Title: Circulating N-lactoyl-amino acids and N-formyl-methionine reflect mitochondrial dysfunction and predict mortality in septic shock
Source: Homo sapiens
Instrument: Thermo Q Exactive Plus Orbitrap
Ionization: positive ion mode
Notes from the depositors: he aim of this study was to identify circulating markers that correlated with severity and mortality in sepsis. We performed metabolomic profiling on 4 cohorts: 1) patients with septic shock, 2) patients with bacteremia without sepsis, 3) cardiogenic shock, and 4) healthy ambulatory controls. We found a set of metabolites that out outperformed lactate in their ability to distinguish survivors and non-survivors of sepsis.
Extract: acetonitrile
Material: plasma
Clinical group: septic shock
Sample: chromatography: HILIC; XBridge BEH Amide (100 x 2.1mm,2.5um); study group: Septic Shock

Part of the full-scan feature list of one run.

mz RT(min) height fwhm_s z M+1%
228.232 2.00 5.8e4 36 - -
133.086 2.00 5.7e4 8 - -
142.086 2.02 1.5e5 12 - -
371.227 2.02 1.2e5 14 - -
139.032 2.02 8.8e4 13 - -
258.066 2.04 1.2e5 13 - -
367.267 2.04 7.4e4 20 - -
476.306 2.06 1.1e6 18 1 24
126.091 2.06 1.0e6 13 1 9
143.081 2.06 9.4e5 12 - -
207.110 2.06 3.9e5 13 - -
411.094 2.06 3.9e5 19 1 24
165.066 2.06 2.0e5 12 - -
143.118 2.06 1.9e5 13 - -
101.071 2.06 1.1e5 14 - -
98.060 2.06 9.7e4 20 - -
904.590 2.06 9.2e4 10 - -
89.060 2.06 7.6e4 12 - -
270.043 2.06 7.3e4 19 - -
205.086 2.06 7.0e4 49 - -
125.107 2.08 4.4e5 12 - -
243.181 2.08 4.4e5 12 - -
226.180 2.08 3.8e5 20 - -
244.191 2.08 3.3e5 19 - -
433.283 2.08 3.0e5 16 - -
200.055 2.08 1.3e5 12 - -
511.358 2.08 1.1e5 23 - -
223.084 2.08 8.9e4 10 - -
155.081 2.08 8.0e4 29 - -
116.107 2.08 7.2e4 87 - -
211.144 2.08 6.9e4 14 - -
564.358 2.10 3.8e5 18 1 29
345.283 2.10 3.4e5 24 - -
384.079 2.10 3.3e5 22 - -
261.065 2.10 2.3e5 36 - -
151.096 2.10 2.3e5 11 - -
608.385 2.10 1.6e5 19 1 42
239.048 2.10 1.5e5 24 - -
212.118 2.10 1.4e5 18 - -
186.126 2.10 8.8e4 11 - -
245.050 2.10 8.3e4 37 - -
352.165 2.10 8.0e4 26 - -
220.097 2.10 6.6e4 28 - -
409.183 2.10 6.4e4 13 - -
508.376 2.12 2.0e5 25 1 45
570.356 2.12 1.7e5 25 1 35
173.128 2.12 1.5e5 13 - -
200.128 2.12 1.5e5 26 - -
341.251 2.12 1.4e5 23 - -
652.410 2.12 7.3e4 18 - -
421.126 2.12 6.5e4 5 - -
430.064 2.14 2.2e5 23 1 25
156.077 2.14 9.2e4 34 - -
174.112 2.14 7.1e4 20 - -
242.165 2.14 6.4e4 17 - -
144.065 2.14 5.9e4 8 - -
126.066 2.14 5.8e4 17 - -
569.342 2.16 2.6e5 25 - -
75.055 2.16 1.5e5 27 - -
239.139 2.16 1.1e5 23 - -
126.055 2.16 7.5e4 19 - -
481.348 2.16 6.4e4 16 - -
149.060 2.16 6.4e4 24 - -
498.345 2.18 1.2e6 26 1 16
226.082 2.18 1.5e5 13 - -
486.197 2.18 1.3e5 28 1 32
159.076 2.18 1.3e5 11 - -
442.352 2.18 9.3e4 24 - -
269.138 2.18 8.6e4 25 - -
427.089 2.18 7.7e4 22 - -
101.035 2.18 7.6e4 11 - -
135.047 2.18 7.5e4 7 - -
228.134 2.18 6.1e4 8 - -
222.149 2.20 5.1e5 19 1 17
104.071 2.20 4.7e5 12 - -
194.104 2.20 4.1e5 11 - -
510.355 2.20 3.6e5 24 - -
302.215 2.20 2.5e5 24 - -
251.128 2.20 1.7e5 23 - -
991.672 2.20 1.2e5 20 - -
123.117 2.20 1.2e5 28 - -
153.074 2.20 1.1e5 17 - -
550.386 2.20 8.3e4 23 - -
188.103 2.20 8.1e4 10 - -
548.370 2.20 6.3e4 19 - -
220.060 2.22 1.1e6 18 1 12
205.122 2.22 9.9e5 19 1 13
494.324 2.22 9.8e5 24 1 28
546.355 2.22 9.0e5 24 1 29
169.097 2.22 7.2e5 18 - -
542.322 2.22 6.9e5 26 1 31
568.339 2.22 6.7e5 25 - -
429.073 2.22 4.4e5 23 - -
167.073 2.22 1.4e5 10 - -
414.321 2.22 1.4e5 25 - -
141.066 2.22 1.2e5 13 - -
163.075 2.22 8.8e4 20 - -
113.071 2.22 8.2e4 23 - -
526.292 2.24 6.4e5 25 - -
154.063 2.24 3.8e5 14 - -
